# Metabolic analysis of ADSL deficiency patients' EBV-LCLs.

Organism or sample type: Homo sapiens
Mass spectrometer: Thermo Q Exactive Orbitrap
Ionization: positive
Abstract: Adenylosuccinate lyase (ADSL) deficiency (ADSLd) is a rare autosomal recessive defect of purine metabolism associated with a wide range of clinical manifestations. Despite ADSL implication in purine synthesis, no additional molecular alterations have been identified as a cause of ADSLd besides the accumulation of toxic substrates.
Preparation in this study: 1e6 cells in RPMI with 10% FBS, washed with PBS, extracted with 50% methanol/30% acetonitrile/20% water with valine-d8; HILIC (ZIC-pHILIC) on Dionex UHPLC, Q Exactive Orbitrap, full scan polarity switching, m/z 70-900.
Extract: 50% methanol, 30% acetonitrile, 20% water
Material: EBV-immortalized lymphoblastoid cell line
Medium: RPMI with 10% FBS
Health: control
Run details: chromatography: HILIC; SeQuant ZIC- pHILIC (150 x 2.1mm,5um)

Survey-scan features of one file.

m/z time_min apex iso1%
208.128 10.92 1.0e5 -
152.071 10.92 1.0e5 -
182.081 10.92 7.9e4 -
261.121 10.95 3.7e5 -
199.991 10.95 3.0e5 -
193.095 10.95 2.1e5 -
137.065 10.95 1.6e5 -
106.086 10.95 1.5e5 -
156.138 10.95 1.2e5 -
149.100 10.95 1.2e5 -
452.395 10.95 1.2e5 -
111.044 10.95 1.1e5 -
169.097 10.95 1.0e5 -
160.181 10.95 9.8e4 -
191.128 10.95 8.6e4 -
333.177 10.95 8.0e4 -
295.166 10.95 7.8e4 -
98.984 10.97 4.0e5 -
126.055 10.97 3.3e5 -
146.093 10.97 2.0e5 -
188.092 10.97 1.9e5 -
219.098 10.97 1.6e5 -
164.092 10.97 1.2e5 -
109.076 10.97 1.2e5 -
180.102 10.97 1.1e5 -
247.129 10.97 1.1e5 -
250.988 10.97 1.0e5 -
372.187 10.97 8.8e4 -
235.154 10.97 8.7e4 -
333.028 10.99 5.5e5 -
167.101 10.99 2.7e5 -
355.010 10.99 2.4e5 -
127.050 10.99 2.3e5 -
430.072 10.99 1.6e5 -
476.306 10.99 1.4e5 -
162.113 10.99 1.2e5 -
244.118 10.99 1.2e5 -
271.166 10.99 1.1e5 -
526.431 10.99 1.0e5 -
198.085 11.01 3.8e5 -
74.024 11.01 2.3e5 -
111.055 11.01 2.3e5 -
249.135 11.01 2.1e5 -
144.066 11.01 1.8e5 -
401.195 11.01 1.6e5 -
158.154 11.03 2.2e5 -
143.118 11.03 2.0e5 -
139.050 11.03 1.9e5 -
361.075 11.05 6.9e5 -
473.138 11.05 6.6e5 -
162.076 11.05 6.0e5 -
116.034 11.05 5.3e5 -
175.071 11.05 3.8e5 -
157.061 11.05 3.5e5 -
113.071 11.05 2.1e5 -
491.157 11.05 1.2e5 -
377.150 11.07 6.1e5 -
339.093 11.07 3.5e5 -
386.089 11.07 3.3e5 -
399.074 11.07 2.9e5 -
638.193 11.07 2.6e5 -
80.973 11.07 1.5e5 -
71.072 11.07 1.4e5 -
263.049 11.09 7.5e5 -
184.038 11.09 6.9e5 -
251.185 11.09 5.3e5 -
140.011 11.09 5.1e5 -
428.179 11.09 3.9e5 -
361.090 11.09 1.5e5 -
354.179 11.09 1.4e5 -
297.588 11.11 7.8e5 -
166.026 11.11 7.4e5 -
102.091 11.11 5.9e5 -
308.579 11.13 5.7e5 -
86.095 11.13 4.0e5 -
531.136 11.13 3.2e5 -
91.980 11.13 9.3e4 -
572.187 11.15 7.8e5 -
86.096 11.15 4.8e5 -
183.468 11.15 3.4e5 -
300.202 11.15 3.2e5 -
84.044 11.15 2.5e5 -
449.088 11.17 9.3e5 -
403.132 11.17 4.3e5 -
184.277 11.17 3.6e5 -
438.379 11.17 3.3e5 -
119.118 11.17 3.0e5 -
513.139 11.17 1.4e5 -
184.028 11.20 8.6e5 -
400.112 11.20 2.8e5 -
319.570 11.20 2.3e5 -
242.126 11.20 2.1e5 -
270.148 11.22 4.3e5 -
340.028 11.22 3.2e5 -
411.103 11.22 3.1e5 -
399.132 11.22 3.1e5 -
184.681 11.22 2.2e5 -
222.029 11.24 8.6e5 -
495.120 11.24 6.3e5 -
311.599 11.24 5.2e5 -
